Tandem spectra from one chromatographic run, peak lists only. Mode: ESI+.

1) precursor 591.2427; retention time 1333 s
259.198  9999

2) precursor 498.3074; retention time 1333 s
133.098  1044
159.144  1273
187.148  1190
215.144  1127
220.167  3631
233.150  2107
266.173  9999
267.186  2087

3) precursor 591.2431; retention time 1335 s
513.341  8472
559.286  8646
566.850  9999

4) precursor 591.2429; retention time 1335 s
219.204  9799
476.332  9999

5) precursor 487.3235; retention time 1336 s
105.076  602
145.097  1185
161.130  975
177.091  927
179.139  516
187.147  660
201.167  1950
205.145  478
215.140  2475
216.146  507
219.137  554
219.171  1731
233.152  9999
234.158  2065
455.416  468

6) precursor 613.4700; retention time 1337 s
111.900  1878
121.098  2760
123.117  3793
135.112  3526
137.132  3257
180.123  1916
259.211  2415
261.222  3832
297.286  2760
333.244  4139
335.256  9999
337.269  5865
397.334  2031
503.379  1954
530.402  1878
557.514  2031
595.471  4217
596.568  2262

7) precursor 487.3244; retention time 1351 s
160.873  539
161.136  733
163.151  539
177.087  690
177.126  582
179.141  884
187.145  1745
201.166  4289
202.165  1692
205.166  550
209.139  614
215.146  2359
216.141  560
219.181  1218
233.152  9999
234.161  1337

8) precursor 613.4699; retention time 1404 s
109.101  5135
151.145  2811
161.130  3135
177.157  3728
259.215  5566
261.221  5566
333.241  3188
335.251  9999
336.247  2648
337.273  7028
338.285  3675
461.338  3244
489.364  3297
503.381  2918
503.427  2702
595.466  4486
596.465  6218

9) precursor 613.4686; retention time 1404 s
81.069  2618
95.084  2208
107.086  2966
123.114  4194
135.115  2019
159.145  2114
161.139  1861
209.145  1735
241.194  1766
259.210  4354
260.235  1735
261.222  3218
281.206  1640
333.244  2618
333.285  1766
335.259  9999
335.322  1703
336.255  1609
337.274  4037
338.259  1609
521.462  1924
557.415  1766
595.460  1955

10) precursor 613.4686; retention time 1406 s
69.053  1761
69.069  2328
77.036  1491
95.086  2328
109.102  2924
119.085  1462
121.107  1611
135.121  2357
137.129  2328
163.158  1701
173.131  1462
227.168  1670
230.221  1611
233.174  1611
233.217  1641
241.178  1552
259.199  2954
261.225  3970
262.224  2566
263.242  1552
297.236  2328
333.237  2566
335.258  9999
336.264  1969
337.265  2656
349.278  1820
363.323  2030
389.306  1491
446.267  1522
489.380  1851
503.434  1611
530.417  1820
595.481  4656
596.477  4506
597.495  1910

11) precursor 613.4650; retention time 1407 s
95.086  1907
107.084  2296
109.102  2613
119.080  2189
121.100  2967
122.107  2014
123.116  3851
135.120  2401
138.145  1942
147.114  2650
159.120  1907
217.191  2331
229.197  1942
259.199  2049
261.219  5477
279.161  1872
279.258  2296
281.242  1837
331.262  1907
333.244  2296
335.258  9999
336.253  3992
337.280  3885
369.315  1837
375.275  1802
489.365  2331
515.658  2366
521.423  2296
539.441  1766
586.102  2401
595.462  6571
596.481  2261

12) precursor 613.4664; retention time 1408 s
81.067  2882
95.083  4204
97.101  1348
109.098  3125
119.104  1454
121.102  1589
123.115  1348
131.084  1589
135.115  2075
137.144  1427
147.123  1481
159.120  1535
161.135  2048
199.169  1670
241.198  1805
255.204  1751
259.207  2021
260.232  1643
261.219  4393
273.205  1913
315.262  1589
323.253  1589
333.240  2156
335.258  9999
335.395  1994
336.257  2828
337.273  4096
338.266  1562
357.276  1375
361.271  1454
451.414  1670
517.394  1589
554.430  1589
557.441  1643
595.487  5067
595.734  1375

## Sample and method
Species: Eremophila sturtii
MS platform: micrOTOF-Q II
This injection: setting: eremean; material: leaf extract; phylogenetic clade: h
Title: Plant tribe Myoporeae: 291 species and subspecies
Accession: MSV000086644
